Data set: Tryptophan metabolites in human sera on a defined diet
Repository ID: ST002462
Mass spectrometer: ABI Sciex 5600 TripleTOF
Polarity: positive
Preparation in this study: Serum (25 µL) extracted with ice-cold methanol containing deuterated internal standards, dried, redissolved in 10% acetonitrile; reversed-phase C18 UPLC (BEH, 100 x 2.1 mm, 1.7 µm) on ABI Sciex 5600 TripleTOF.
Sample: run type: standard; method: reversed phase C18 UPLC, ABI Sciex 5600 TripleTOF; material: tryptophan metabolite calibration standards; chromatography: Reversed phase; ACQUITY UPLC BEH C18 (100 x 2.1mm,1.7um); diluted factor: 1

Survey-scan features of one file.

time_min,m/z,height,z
13.46,365.242,9.1e1,-
13.46,123.066,9.0e1,-
13.46,186.243,8.5e1,-
13.49,200.095,8.5e1,-
13.49,207.196,6.4e1,-
13.53,293.245,1.6e2,-
13.53,51.013,1.4e2,-
13.53,387.320,1.3e2,-
13.53,92.044,1.2e2,-
13.53,85.001,1.1e2,-
13.53,109.094,1.1e2,-
13.53,167.160,7.5e1,-
13.53,151.147,5.9e1,-
13.57,123.055,5.5e1,-
13.61,315.216,2.3e2,-
13.61,241.206,2.3e2,-
13.61,245.106,1.2e2,-
13.61,155.096,9.1e1,-
13.61,163.164,7.4e1,-
13.69,270.312,1.9e2,-
13.69,271.150,1.7e2,-
13.69,293.210,1.4e2,-
13.69,487.430,1.3e2,-
13.69,325.240,1.2e2,-
13.69,233.178,1.1e2,-
13.69,355.160,9.4e1,-
13.69,429.375,9.4e1,-
13.69,181.178,9.3e1,-
13.69,207.123,9.3e1,-
13.69,153.072,9.3e1,-
13.69,54.036,8.8e1,-
13.69,295.226,7.1e1,-
13.69,60.084,4.4e1,-
13.72,197.175,1.2e2,-
13.72,125.976,9.8e1,-
13.72,233.103,6.1e1,-
13.76,311.184,2.3e2,-
13.76,213.174,1.4e2,-
13.76,265.131,1.4e2,-
13.76,168.090,1.3e2,-
13.76,291.229,1.2e2,-
13.76,182.982,1.1e2,-
13.76,156.135,1.1e2,-
13.76,341.199,1.0e2,-
13.76,258.130,1.0e2,-
13.76,267.189,9.7e1,-
13.76,157.138,9.1e1,-
13.76,169.105,8.9e1,-
13.76,203.078,7.5e1,-
13.76,323.262,7.0e1,-
13.76,155.123,6.8e1,-
13.76,223.159,6.3e1,-
13.76,97.109,6.2e1,-
13.80,147.128,8.4e1,-
13.80,133.114,7.8e1,-
13.84,371.214,2.3e2,-
13.84,321.279,1.4e2,-
13.84,323.187,1.3e2,-
13.84,195.196,1.2e2,-
13.84,240.225,1.0e2,-
13.84,359.340,1.0e2,-
13.84,201.099,9.0e1,-
13.84,351.224,8.5e1,-
13.84,311.221,8.3e1,-
13.84,179.092,7.8e1,-
13.84,184.908,7.1e1,-
13.84,98.993,5.2e1,-
13.95,215.152,1.9e2,-
13.95,442.360,1.8e2,-
13.95,209.177,1.8e2,-
13.95,341.344,1.7e2,-
13.95,367.350,1.5e2,-
13.95,181.142,1.5e2,-
13.95,263.230,1.5e2,-
13.95,291.189,1.4e2,-
13.95,255.229,1.3e2,-
13.95,221.144,1.3e2,-
13.95,367.222,1.2e2,-
13.95,277.173,1.2e2,-
13.95,489.429,1.1e2,-
13.95,309.206,1.0e2,-
13.95,167.125,8.8e1,-
13.95,215.112,7.3e1,-
13.95,203.128,6.8e1,-
13.95,137.127,4.9e1,-
13.99,253.134,7.9e1,-
13.99,57.055,6.0e1,-
13.99,67.046,3.8e1,-
14.07,81.055,6.7e1,-
14.11,235.123,1.1e2,-
14.11,119.097,1.1e2,-
14.11,52.008,3.6e1,-
14.15,377.314,1.2e2,-
14.15,131.131,6.0e1,-
14.15,137.146,5.3e1,-
14.18,294.247,1.3e2,-
14.18,197.102,7.8e1,-
14.18,105.043,5.7e1,-
14.22,109.075,6.0e1,-
14.22,177.073,5.8e1,-
